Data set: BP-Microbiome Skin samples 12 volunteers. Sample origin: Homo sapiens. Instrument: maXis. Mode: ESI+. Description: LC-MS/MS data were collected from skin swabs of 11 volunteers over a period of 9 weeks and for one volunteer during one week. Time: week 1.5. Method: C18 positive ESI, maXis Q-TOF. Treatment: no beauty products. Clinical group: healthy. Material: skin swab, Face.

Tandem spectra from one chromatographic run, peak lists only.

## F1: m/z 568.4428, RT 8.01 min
89.0605 13
99.0835 18
101.0662 13
112.1172 14
128.1069 14
129.0469 12
146.0882 16
153.0927 18
161.1106 15
167.1078 14
177.1113 12
254.1002 12
254.9407 15
265.2556 15
291.9146 15
295.1809 12
301.1539 12
309.2773 16
310.2885 13
485.3789 21
523.4358 27
523.4858 16
524.3868 17
534.0593 12
552.4413 22
560.5108 13
565.4455 17
568.4346 100

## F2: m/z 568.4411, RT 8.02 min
128.1564 40
152.1545 40
177.1086 31
178.1154 25
190.1204 30
206.1086 33
212.9892 35
221.1371 31
239.1503 36
243.1236 31
262.2613 32
264.1674 34
266.2589 25
318.2495 25
369.3438 40
392.2017 33
485.1255 25
485.3686 36
502.4105 27
548.4254 51
550.3577 29
551.4044 41
552.4304 35
564.5513 28
565.3566 34
565.4444 29
566.3966 27
568.4402 100

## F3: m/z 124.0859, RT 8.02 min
106.0097 32
124.0866 100

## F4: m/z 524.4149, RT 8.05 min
85.0993 28
111.1132 25
133.0853 31
147.1135 29
177.1112 29
185.1967 28
209.0760 25
211.0893 32
221.1415 25
265.1247 38
268.0981 35
283.1646 23
284.1779 34
290.8963 33
311.2170 32
313.1524 35
327.2242 31
328.2354 36
349.3499 26
381.3291 29
468.7454 25
479.4011 40
493.2466 29
497.3878 30
521.3826 49
522.3452 38
522.5535 28
524.4133 100

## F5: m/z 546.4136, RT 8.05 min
78.0628 40
93.0726 32
107.0850 37
123.1140 32
137.1303 26
168.1063 42
169.0872 28
173.1257 29
187.1443 29
189.1239 27
199.1474 30
201.0090 36
201.1612 35
207.1002 34
263.1602 29
280.8432 28
289.1054 31
301.2538 28
451.3551 37
451.3998 27
451.4589 40
463.4064 26
469.3637 100
470.3651 35
479.1452 34
486.3961 40
544.3887 27
544.8774 31

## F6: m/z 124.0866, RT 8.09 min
123.0932 41
124.0412 39
124.0870 100

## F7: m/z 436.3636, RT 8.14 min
80.9468 27
111.1192 37
133.0890 38
137.1351 27
167.1825 23
184.8832 23
195.1311 23
197.2250 23
204.1357 30
223.1146 34
223.1581 32
244.8628 32
252.8691 37
253.2170 20
253.8659 16
272.8981 33
298.8849 34
320.8538 23
324.8124 27
346.7912 26
388.8628 19
390.1772 38
391.3399 84
392.3478 47
419.3727 35
421.3548 23
434.2491 26
436.3601 100

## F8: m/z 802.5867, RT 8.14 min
83.0476 29
89.0624 42
177.1141 38
183.0739 31
205.1112 66
206.1117 34
233.1964 32
283.1102 37
283.2574 29
284.1950 52
285.1040 31
353.2179 35
354.1638 31
369.8067 34
394.8839 31
415.0291 32
422.3143 31
442.3483 27
487.2740 32
559.4009 31
568.6072 40
571.3743 42
602.5236 27
699.3848 32
729.4799 27
756.6666 29
779.7975 35
802.5928 100

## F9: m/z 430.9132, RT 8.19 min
141.0904 30
151.1462 48
159.1156 34
162.1340 41
164.9024 35
179.1782 36
187.0763 41
193.2028 52
200.1502 45
201.1640 29
202.0390 30
226.9483 54
227.9557 47
229.2000 40
237.8855 38
241.1931 35
259.1637 32
284.9022 27
302.2517 35
311.2941 42
315.2596 27
325.3066 60
340.3019 40
347.8281 34
395.3623 56
396.3622 38
413.3737 70
414.3745 100

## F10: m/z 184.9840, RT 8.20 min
114.9555 33
115.9531 32
132.9627 36
147.0869 42
161.9701 100
163.9719 39
179.9786 20

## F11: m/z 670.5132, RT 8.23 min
89.0582 12
133.0839 13
141.1661 17
146.1266 19
153.1640 15
158.9628 13
177.1154 18
183.0952 13
186.1177 15
215.1358 15
244.1787 12
270.9801 13
293.2270 13
300.9744 14
350.7820 13
359.9824 14
401.3172 13
451.3535 15
505.3425 13
527.2996 12
578.7440 14
580.4143 13
632.4374 12
651.5273 14
653.5180 17
667.5455 13
668.4317 14
670.5129 100

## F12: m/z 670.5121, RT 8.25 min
99.0835 22
133.0811 26
159.1333 16
162.0810 16
171.1123 26
218.9138 15
226.9516 14
231.2091 14
249.1305 17
255.2265 16
284.8421 15
306.1702 14
311.1822 15
322.2520 17
338.1018 18
350.6780 14
360.2505 15
435.3060 20
441.9928 17
497.3749 15
530.7384 14
619.4564 14
650.5233 17
667.5586 16
667.9696 17
668.4629 22
668.5320 22
670.5089 100

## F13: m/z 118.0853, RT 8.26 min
118.0859 100
118.1319 5
118.2464 15

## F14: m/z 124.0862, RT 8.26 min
78.6718 14
82.0253 21
124.0853 100

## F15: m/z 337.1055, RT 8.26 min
132.9835 43
189.0120 31
198.8615 26
200.9499 36
220.8624 31
226.9456 20
240.2711 29
315.1541 39
321.3212 7
335.2020 23
337.1022 100

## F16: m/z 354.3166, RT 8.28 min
90.9750 100
126.0386 60
128.8935 8
130.9988 66
168.0345 62
206.9003 41
216.9243 44
218.9152 49
226.9517 49
242.8481 47
276.8766 45
288.8287 67
297.2238 85
305.6871 51
307.8528 47
313.2930 71
314.2903 69
321.7921 14
330.8126 59
331.3032 71
350.3098 70
351.2518 23
354.3203 44

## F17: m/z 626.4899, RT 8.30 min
89.0569 35
90.9751 31
135.1127 54
143.0480 32
177.1169 35
183.1333 44
184.8888 36
195.1424 35
195.1757 37
205.1199 39
211.2379 43
226.9502 37
300.3028 38
352.8186 31
409.3949 31
423.3267 39
436.2237 33
440.8072 41
442.3571 32
493.7511 34
561.8256 32
578.2000 43
583.4799 35
593.4625 33
601.4023 56
609.5667 46
624.4548 31
626.4839 100

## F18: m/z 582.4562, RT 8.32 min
105.0663 15
133.0844 26
139.0789 17
142.0984 16
177.1194 29
184.8968 17
185.8902 18
194.9146 20
217.1556 18
239.1447 21
293.1865 16
324.7910 18
343.3127 15
356.1983 21
361.3344 17
379.8327 17
426.3440 18
429.6795 20
470.7281 18
489.7259 16
537.4269 17
538.4332 16
539.4347 17
550.4098 15
553.7870 20
559.1989 19
565.4663 26
582.4598 100

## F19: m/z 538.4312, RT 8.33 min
90.9769 41
133.0867 33
140.0653 26
164.0995 29
184.8833 21
211.2378 27
212.2445 27
297.2478 30
300.2957 21
343.3163 21
344.9722 24
346.7728 24
354.1302 27
385.3661 27
405.3621 26
408.1326 32
420.3639 23
422.7680 25
427.3133 28
465.0733 21
471.7638 21
479.3418 32
493.4107 30
519.8855 36
521.4097 23
535.3607 38
536.4653 33
538.4263 100

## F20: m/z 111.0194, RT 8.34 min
97.0106 97
98.9647 65
106.0264 31
107.0130 100
109.0192 77
111.0189 35

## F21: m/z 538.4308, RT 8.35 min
89.0607 30
133.0865 24
157.0486 22
163.1126 22
179.1330 29
184.8861 24
185.1129 21
195.1181 23
211.2404 19
226.9484 20
240.0275 23
283.1719 17
343.3306 18
399.9165 20
446.7279 17
449.6824 23
455.4213 18
467.1457 18
482.8426 20
491.6673 23
493.4136 49
493.7015 17
494.3964 32
495.4301 28
522.4266 18
526.4873 27
531.3428 30
538.4338 100

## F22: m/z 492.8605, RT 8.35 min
81.0308 54
101.0702 47
112.1445 43
115.1105 91
134.9969 55
151.0066 56
173.1519 48
190.0190 54
215.1270 63
231.1999 55
243.1484 71
294.0411 44
297.8578 62
301.2090 56
312.8535 41
336.8088 45
336.9000 46
378.8294 42
389.2505 43
425.8633 48
448.4355 42
449.3840 100
451.3788 48
451.8392 43
474.6606 56
475.4102 44
477.4149 49
491.2883 43

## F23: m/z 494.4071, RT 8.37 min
89.0605 29
90.9807 21
113.1341 23
133.0865 26
168.0420 21
175.1300 26
184.8885 24
185.1292 25
207.1518 19
209.1538 27
220.9422 21
239.1517 39
242.8634 25
287.2023 20
300.8022 25
353.8009 20
359.8807 23
367.2000 22
378.8141 26
409.9577 19
449.3934 62
451.7339 20
455.3283 21
465.7978 22
473.7994 22
478.4235 20
479.3893 19
494.4035 100

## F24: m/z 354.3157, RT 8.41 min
109.1002 45
111.0818 63
158.9578 42
163.1507 35
201.0569 33
284.8688 21
313.3003 26
314.2934 14
331.3066 77
332.3145 37
337.9152 36
349.3017 31
354.3174 100

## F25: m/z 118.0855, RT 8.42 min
118.0847 100

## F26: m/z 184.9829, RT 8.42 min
98.9607 49
107.0705 51
114.9533 54
116.9742 45
128.9609 52
132.9649 27
134.9182 15
161.9694 100
165.9583 39
179.9772 84
184.9856 41

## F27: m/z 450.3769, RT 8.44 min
100.1210 31
155.1013 20
195.1191 23
205.1136 27
223.1131 38
226.9842 27
267.2327 21
274.1832 18
284.8115 25
284.9055 17
300.3089 18
317.1437 27
342.7744 21
378.8678 25
381.2823 19
397.2134 14
405.3549 69
406.3575 22
408.3446 18
413.3331 17
413.3897 26
426.7414 12
433.3355 21
433.3860 19
433.3968 28
435.3676 14
436.3803 19
450.3769 100

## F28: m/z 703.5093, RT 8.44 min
89.0604 37
111.0775 31
117.0947 30
164.1017 37
168.0341 31
184.8910 26
221.1399 31
226.9512 28
301.1984 27
309.1895 31
333.1772 26
333.2135 28
404.7451 25
415.3038 54
433.3085 35
443.3055 25
451.2433 24
523.7035 31
547.3486 34
564.4612 28
575.3958 26
603.4011 37
620.4351 25
695.4880 33
697.9805 30
701.4670 37
701.5436 25
703.5058 100

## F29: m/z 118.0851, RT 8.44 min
76.9305 15
118.0868 100

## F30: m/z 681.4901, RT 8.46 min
121.1082 55
133.0858 41
146.0903 65
215.1238 46
222.1431 47
230.1519 72
242.2159 41
254.1378 41
258.0573 40
272.1853 50
280.8895 43
294.9414 52
331.1589 44
332.8179 47
339.1694 47
352.8025 53
356.2912 53
377.2132 41
385.3339 46
426.3634 42
437.3025 43
461.2899 41
469.9164 53
475.2840 53
476.3073 42
483.8341 42
672.9839 100
673.4566 56

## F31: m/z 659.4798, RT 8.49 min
117.0946 50
121.0972 44
133.0899 45
166.0965 52
168.1087 49
199.1247 45
215.1321 50
221.1308 45
251.1674 45
282.8119 46
308.1659 54
339.7113 41
385.3766 45
405.2528 58
414.2588 44
421.8231 54
441.3609 50
443.8369 41
455.2891 55
474.7682 47
482.3614 52
565.3538 46
573.3894 42
601.3757 42
650.9639 100
653.4254 47
657.4605 86
659.4709 88

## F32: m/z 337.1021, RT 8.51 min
198.8612 30
210.2445 30
248.8854 28
288.8348 23
290.8824 23
297.1100 23
300.8051 23
321.2708 31
335.2123 21
337.1065 100

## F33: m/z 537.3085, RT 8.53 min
80.9467 35
140.0721 57
188.1081 24
198.9481 24
232.0650 34
252.2683 24
264.2695 44
265.2734 36
282.2740 49
283.2568 28
284.8316 31
305.1791 33
312.2276 41
346.7868 31
353.7928 41
369.2174 33
370.1998 34
371.8272 39
395.1952 24
404.1973 36
491.1556 31
493.4140 36
494.4125 29
499.1403 29
520.4692 41
521.4357 27
521.5083 38
537.3093 100

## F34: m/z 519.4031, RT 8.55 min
81.0301 36
115.1146 57
117.0906 100
143.1071 27
173.1509 49
176.1389 24
186.1204 24
190.8969 25
203.1568 29
214.1609 24
216.9181 23
227.1985 23
231.2068 31
243.1670 29
249.1994 45
250.8812 26
253.1060 25
270.2246 28
278.9142 23
290.2435 26
307.2458 27
365.1342 28
365.2899 60
464.4427 23
480.3732 24
510.8587 24
515.9442 23
517.3450 24

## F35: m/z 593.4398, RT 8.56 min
89.0567 54
105.9851 50
132.9834 31
133.0842 59
144.0791 54
184.8884 40
199.1559 53
209.0502 35
282.8925 46
290.2423 46
299.8339 42
311.9189 46
399.8131 34
453.3364 39
455.7735 33
478.9147 40
518.3221 37
522.6489 46
556.4092 38
577.3578 33
584.9273 100
585.4155 37
585.4540 55
585.9255 47
587.4041 53
587.9194 41
591.4265 46
593.4406 62

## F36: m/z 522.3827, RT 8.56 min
101.1002 57
115.1081 66
162.9045 47
173.1545 100
175.1332 54
185.1345 57
195.1309 40
197.1215 47
211.1277 42
213.9680 44
214.1513 52
215.1561 52
222.1374 48
286.7205 39
301.2231 61
301.7198 44
303.2272 57
306.2325 42
307.2465 49
339.2796 43
349.4168 55
382.3447 46
395.3023 38
462.3714 40
477.0588 37
483.3494 38
503.7259 49
513.8781 42

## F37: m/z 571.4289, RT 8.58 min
85.1093 64
89.0586 63
133.0867 92
166.0945 86
178.8859 75
190.9055 59
199.1232 71
202.8625 59
208.1287 68
222.9177 59
254.1417 76
269.0792 57
283.1739 66
289.1093 60
296.1794 68
356.2916 68
383.7327 58
424.3187 70
428.2503 59
448.2426 60
487.8712 81
506.7296 61
511.7585 67
530.6290 72
555.3976 89
562.9113 100
563.0417 62
563.4120 61

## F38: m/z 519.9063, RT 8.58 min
85.1001 67
99.0757 55
115.1112 55
117.0906 58
142.0961 53
173.1557 100
175.1328 42
196.8623 44
204.9974 40
206.0205 43
208.9155 45
214.1535 48
216.9244 48
231.2063 70
243.1736 61
250.2113 40
261.2132 53
270.7057 71
307.2393 45
322.0596 39
323.1379 76
327.2211 54
365.2867 43
371.2380 49
447.3087 45
465.3521 41
503.3342 49
513.3654 47

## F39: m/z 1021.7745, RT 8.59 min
115.1114 100
117.0885 70
173.1521 73
184.8887 66
209.1598 70
231.1519 60
233.1844 62
295.1027 55
335.1513 70
380.2165 67
401.2421 71
409.3183 66
410.7232 78
450.7335 63
475.1683 70
508.3732 75
520.3843 84
525.8497 69
545.1336 66
563.6362 67
589.0585 81
792.5402 97
891.8558 66
973.7123 70
1004.7747 60
1006.7039 67
1018.7206 82
1021.7869 59

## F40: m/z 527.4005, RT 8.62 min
89.0604 92
133.0856 94
177.1091 100
182.8960 57
185.8913 94
197.2469 64
201.1497 60
208.9149 47
232.1316 58
243.1543 66
253.2942 48
254.1410 58
264.2738 51
276.1519 49
283.1732 51
296.1752 59
296.8599 47
319.9146 66
339.2829 47
371.4095 48
390.7931 63
392.7408 49
484.6785 53
485.3362 48
521.3646 67
521.8624 50
524.3677 53
527.3948 53

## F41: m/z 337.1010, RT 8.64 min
79.8931 32
151.0919 23
190.8995 17
261.8652 17
269.2807 32
295.1600 23
299.0733 28
311.1431 16
319.2394 27
319.2713 17
320.2809 26
335.1868 24
337.1013 100

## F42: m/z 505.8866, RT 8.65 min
143.1071 41
164.1044 37
168.0291 36
184.8855 41
195.2336 53
253.8688 36
265.1927 36
287.2763 50
309.1863 31
341.9470 44
358.8065 31
362.2226 44
362.7260 39
363.8172 32
365.1418 41
371.1839 34
371.8391 33
377.2060 33
381.8090 49
406.3669 46
424.8014 51
441.3240 31
489.2810 32
496.8911 36
497.3654 100
497.8805 44
499.3495 33
503.3111 43

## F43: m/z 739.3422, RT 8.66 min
114.0684 26
127.0717 22
162.9121 23
173.1571 20
176.9763 28
199.1306 15
209.1508 19
226.9424 18
260.9109 16
281.2441 17
296.8636 18
310.8384 17
324.7297 23
385.2719 29
386.8109 18
469.7920 15
573.5094 22
577.4677 20
599.3309 21
599.4236 100
599.4964 16
600.4159 44
601.5230 17
621.4616 23
640.4568 15
680.6270 18
721.5809 19
739.3516 17

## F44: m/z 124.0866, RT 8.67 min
123.0921 21
124.0866 100
124.1884 2
124.3546 4

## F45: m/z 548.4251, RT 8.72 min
81.0291 44
115.1090 100
118.0930 39
173.1127 42
173.1515 67
175.1274 39
185.1347 66
203.1654 46
214.1513 44
233.1751 52
243.1734 38
272.2023 41
272.6978 42
290.2289 44
298.3454 36
307.2495 47
347.2725 40
349.2574 56
424.3266 48
429.2632 38
429.2961 42
445.2798 42
539.9120 59
540.4158 51
540.9037 36
542.8612 42
546.4755 39
548.4290 46

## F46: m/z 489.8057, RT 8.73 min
152.0051 22
154.1005 28
155.0521 31
158.9428 22
184.8844 27
249.0685 30
250.0759 25
284.8064 29
305.1285 39
306.1354 42
325.8522 30
352.2508 27
352.9190 40
354.8090 23
361.1919 100
362.1942 50
363.1967 31
387.2414 27
417.2602 47
418.2549 37
442.8166 27
444.8083 22
472.9042 25
473.3202 90
473.3638 27
474.3135 22
475.3239 22
475.4019 22

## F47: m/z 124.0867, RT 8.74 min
123.0937 14
123.9670 13
124.0312 13
124.0869 100

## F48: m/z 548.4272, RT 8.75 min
76.0751 48
99.0796 33
115.1096 74
117.0884 43
117.1078 24
118.0908 30
127.0718 24
135.0940 32
163.0341 28
173.1534 100
173.1860 29
175.0853 24
185.1320 28
231.1918 48
233.1765 46
270.2150 35
272.1957 50
284.8086 27
291.2086 24
302.2210 27
307.2495 25
330.2305 30
346.8615 33
364.3106 28
369.2601 26
539.9009 43
540.4310 30
545.4058 25

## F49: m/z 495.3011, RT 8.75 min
92.0571 38
97.0616 43
106.1265 51
113.0686 50
113.1299 57
127.0718 56
167.0283 41
168.0318 56
177.0982 35
184.8871 48
226.9486 40
236.9209 45
267.1487 57
284.8086 37
307.3157 38
310.8387 49
346.7837 57
355.3395 42
369.1226 44
405.3058 69
413.7057 64
423.7494 38
449.3914 100
463.2442 36
463.3897 46
467.8425 52
471.0989 45
475.3630 43

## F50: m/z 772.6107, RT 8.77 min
95.0819 16
117.0841 14
133.0845 33
157.1154 16
158.0418 17
175.0985 17
177.1114 18
185.1509 15
217.9883 17
247.1764 17
270.0745 15
287.1080 15
292.2442 16
399.7379 14
414.2760 23
417.2838 16
438.8221 15
445.2840 18
505.1730 16
507.3245 16
601.4747 16
609.6052 16
611.4030 18
756.5756 14
761.5522 15
769.5264 29
770.1733 21
772.6139 100

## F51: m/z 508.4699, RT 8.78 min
95.0141 39
95.0819 26
101.0703 45
142.9385 45
170.9616 46
185.9416 47
203.1513 63
225.1135 33
226.9546 31
241.0884 41
263.2411 39
266.2462 28
274.8721 39
284.8287 43
287.1687 28
299.2939 34
307.8910 49
346.8207 27
366.8764 27
381.3295 39
381.8044 78
424.7936 36
425.2731 28
443.3020 41
463.7921 45
489.8012 43
490.3330 28
508.4635 100
